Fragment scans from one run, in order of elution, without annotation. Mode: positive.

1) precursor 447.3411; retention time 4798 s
Mz=99.1097, height=9
Mz=289.1461, height=100
Mz=307.1240, height=22
Mz=387.2907, height=8
Mz=389.2137, height=6
Mz=429.4091, height=12
Mz=430.3452, height=7

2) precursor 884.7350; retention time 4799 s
Mz=184.0211, height=100
Mz=866.3236, height=5

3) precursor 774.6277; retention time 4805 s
Mz=183.9849, height=100
Mz=731.5710, height=9
Mz=756.7257, height=7

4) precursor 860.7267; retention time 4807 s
Mz=183.9868, height=100
Mz=185.0589, height=31
Mz=186.0252, height=12
Mz=604.3210, height=6
Mz=773.6191, height=5
Mz=800.4354, height=8
Mz=801.6957, height=12
Mz=830.4906, height=4
Mz=842.3704, height=14
Mz=843.8640, height=19

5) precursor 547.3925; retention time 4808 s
Mz=305.1333, height=100
Mz=323.1288, height=25
Mz=417.2390, height=6
Mz=435.2317, height=60
Mz=487.3583, height=13
Mz=489.3076, height=9
Mz=529.4503, height=16
Mz=530.4341, height=59
Mz=538.7435, height=6

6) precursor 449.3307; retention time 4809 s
Mz=143.1231, height=11
Mz=179.1327, height=15
Mz=289.2150, height=12
Mz=291.1891, height=9
Mz=361.3691, height=13
Mz=388.9703, height=70
Mz=390.1577, height=11
Mz=391.1234, height=52
Mz=405.1328, height=13
Mz=406.0654, height=12
Mz=413.3561, height=17
Mz=431.3176, height=88
Mz=432.2682, height=32
Mz=449.3259, height=100

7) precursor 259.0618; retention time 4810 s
Mz=159.1373, height=8
Mz=185.1859, height=10
Mz=193.1569, height=12
Mz=199.1767, height=31
Mz=201.2554, height=10
Mz=203.1223, height=8
Mz=213.1934, height=19
Mz=215.1065, height=16
Mz=217.0402, height=23
Mz=223.1531, height=9
Mz=223.9199, height=15
Mz=231.2460, height=11
Mz=241.1694, height=100
Mz=242.1370, height=47

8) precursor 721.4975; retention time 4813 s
Mz=184.0606, height=100
Mz=185.1021, height=12
Mz=589.6371, height=5
Mz=595.4584, height=7
Mz=619.1625, height=8
Mz=641.2842, height=5
Mz=661.2950, height=24
Mz=662.2269, height=5
Mz=663.3711, height=9
Mz=677.4028, height=5
Mz=703.5106, height=22
Mz=704.5359, height=13
Mz=711.6285, height=5

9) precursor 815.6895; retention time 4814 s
Mz=184.0469, height=100
Mz=184.8920, height=6
Mz=573.4535, height=14
Mz=631.3027, height=7
Mz=643.4601, height=7
Mz=646.5332, height=8
Mz=743.0309, height=6
Mz=755.7644, height=29
Mz=756.9283, height=18
Mz=757.9065, height=14
Mz=793.2880, height=7
Mz=797.7042, height=85
Mz=798.5123, height=22
Mz=800.0070, height=11

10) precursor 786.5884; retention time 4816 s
Mz=184.0234, height=100
Mz=674.7725, height=5
Mz=726.7295, height=5
Mz=754.7791, height=4
Mz=768.5575, height=21
Mz=769.4266, height=10

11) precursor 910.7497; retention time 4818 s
Mz=183.9837, height=37
Mz=599.5503, height=40
Mz=627.4379, height=35
Mz=628.5858, height=33
Mz=653.9552, height=17
Mz=807.4983, height=14
Mz=825.7623, height=49
Mz=850.6276, height=64
Mz=851.8138, height=100
Mz=852.7280, height=60
Mz=867.5111, height=20
Mz=892.6277, height=48
Mz=893.7863, height=45
Mz=901.6603, height=19

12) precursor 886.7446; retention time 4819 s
Mz=183.9829, height=100
Mz=184.9931, height=19
Mz=589.4336, height=8
Mz=604.3199, height=8
Mz=763.2595, height=7
Mz=826.5741, height=29
Mz=827.8676, height=9
Mz=828.9006, height=9
Mz=833.8323, height=8
Mz=842.1617, height=7
Mz=851.0914, height=7
Mz=868.0027, height=10
Mz=868.8502, height=25
Mz=869.7676, height=17

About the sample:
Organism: Homo sapiens
MS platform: LTQ Orbitrap Velos
Preparation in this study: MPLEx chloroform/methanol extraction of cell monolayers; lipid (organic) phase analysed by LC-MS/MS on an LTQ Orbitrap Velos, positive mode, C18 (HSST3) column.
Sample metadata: method: lipidomics LC-MS/MS, positive mode, C18 column, LTQ Orbitrap Velos; strain: Calu-3; extract: MPLEx chloroform/methanol, organic phase (lipids); material: cultured lung cells, lipid extract; time: 48 h; treatment: mock infection
Dataset: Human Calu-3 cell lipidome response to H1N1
